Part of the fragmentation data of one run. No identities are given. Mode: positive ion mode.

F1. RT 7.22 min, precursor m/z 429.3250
```
429.325 (100)
148.033 (20)
230.767 (8)
285.069 (5)
138.086 (4)
226.084 (4)
97.104 (4)
350.818 (4)
95.090 (4)
340.313 (4)
154.983 (4)
204.171 (3)
135.962 (3)
154.908 (3)
228.199 (3)
366.835 (3)
238.074 (3)
320.878 (3)
```

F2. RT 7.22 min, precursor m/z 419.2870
```
374.317 (100)
156.994 (44)
81.037 (42)
79.049 (38)
255.068 (38)
172.082 (26)
102.097 (25)
334.171 (25)
344.830 (24)
311.338 (23)
112.057 (22)
202.163 (22)
235.126 (22)
294.145 (22)
120.069 (21)
212.124 (21)
375.316 (21)
393.910 (21)
```

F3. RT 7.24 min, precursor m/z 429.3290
```
429.327 (100)
330.815 (9)
142.004 (7)
347.834 (6)
220.022 (4)
236.166 (4)
242.014 (4)
110.061 (4)
99.042 (4)
138.997 (4)
145.106 (4)
301.134 (4)
117.073 (3)
281.818 (3)
326.984 (3)
84.096 (3)
270.247 (3)
367.819 (3)
```

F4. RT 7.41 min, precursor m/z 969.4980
```
897.508 (100)
898.515 (59)
925.512 (23)
926.505 (22)
881.516 (21)
882.506 (13)
111.043 (9)
899.517 (9)
835.488 (9)
898.735 (7)
287.152 (6)
543.275 (6)
375.208 (6)
484.263 (5)
881.594 (5)
747.426 (5)
359.220 (5)
703.393 (5)
```

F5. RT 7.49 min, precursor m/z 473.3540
```
473.353 (100)
152.088 (9)
396.818 (6)
305.157 (5)
352.146 (5)
159.106 (3)
236.145 (3)
370.263 (3)
166.167 (2)
319.080 (2)
85.107 (2)
348.081 (2)
378.824 (2)
91.059 (2)
135.121 (2)
382.334 (2)
93.072 (2)
95.093 (2)
```

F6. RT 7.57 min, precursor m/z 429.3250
```
429.322 (100)
365.851 (14)
129.055 (11)
145.095 (8)
326.343 (7)
145.050 (6)
149.176 (6)
120.985 (5)
155.110 (5)
347.833 (5)
200.109 (5)
84.046 (4)
156.969 (4)
79.062 (4)
287.081 (4)
240.248 (4)
117.026 (3)
178.069 (3)
```

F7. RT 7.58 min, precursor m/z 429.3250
```
429.322 (100)
347.833 (9)
95.092 (6)
274.846 (5)
123.004 (4)
276.853 (4)
279.161 (4)
101.068 (4)
109.970 (4)
389.272 (4)
109.101 (3)
145.051 (3)
427.177 (3)
101.025 (3)
107.051 (3)
108.088 (3)
120.983 (3)
390.079 (3)
```

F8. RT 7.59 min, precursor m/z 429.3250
```
429.324 (100)
300.069 (12)
347.819 (9)
138.986 (8)
119.050 (7)
334.018 (7)
358.125 (7)
86.961 (6)
282.807 (6)
79.055 (6)
271.105 (6)
137.098 (5)
171.108 (5)
175.149 (5)
145.052 (5)
159.983 (5)
93.075 (5)
101.048 (5)
```

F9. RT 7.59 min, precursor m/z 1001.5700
```
1001.572 (100)
184.113 (4)
287.147 (2)
463.265 (2)
739.279 (2)
435.232 (2)
227.139 (2)
199.105 (1)
77.024 (1)
967.638 (1)
479.247 (1)
315.161 (1)
464.263 (1)
544.117 (1)
243.253 (1)
206.106 (1)
214.123 (1)
271.166 (1)
```

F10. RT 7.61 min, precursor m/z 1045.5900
```
1045.599 (100)
331.178 (3)
200.095 (2)
507.290 (2)
199.100 (1)
567.305 (1)
507.269 (1)
348.173 (1)
214.126 (1)
144.174 (1)
871.463 (1)
346.164 (1)
640.848 (1)
301.160 (1)
463.277 (1)
258.154 (1)
322.184 (1)
440.147 (1)
```

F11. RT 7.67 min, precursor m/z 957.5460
```
957.545 (100)
243.132 (2)
887.412 (1)
287.151 (1)
199.100 (1)
507.292 (1)
436.232 (1)
523.270 (1)
435.228 (1)
420.233 (1)
391.200 (1)
200.110 (1)
375.200 (1)
287.263 (1)
614.329 (1)
614.691 (1)
95.046 (1)
214.122 (1)
```

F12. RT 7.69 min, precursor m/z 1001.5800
```
1001.574 (100)
375.197 (2)
551.328 (1)
287.156 (1)
257.150 (1)
552.334 (1)
183.104 (1)
567.296 (1)
213.111 (1)
214.126 (1)
199.103 (1)
385.212 (1)
139.077 (1)
331.179 (1)
479.239 (1)
347.177 (1)
156.076 (1)
271.162 (1)
```

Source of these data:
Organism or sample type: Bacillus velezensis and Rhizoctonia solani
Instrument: Xevo G2 Q-Tof
Preparation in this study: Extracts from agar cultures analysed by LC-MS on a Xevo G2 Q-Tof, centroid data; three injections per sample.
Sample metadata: treatment: co-culture with R. solani; setting: co-culture zone, pathogen side
Title: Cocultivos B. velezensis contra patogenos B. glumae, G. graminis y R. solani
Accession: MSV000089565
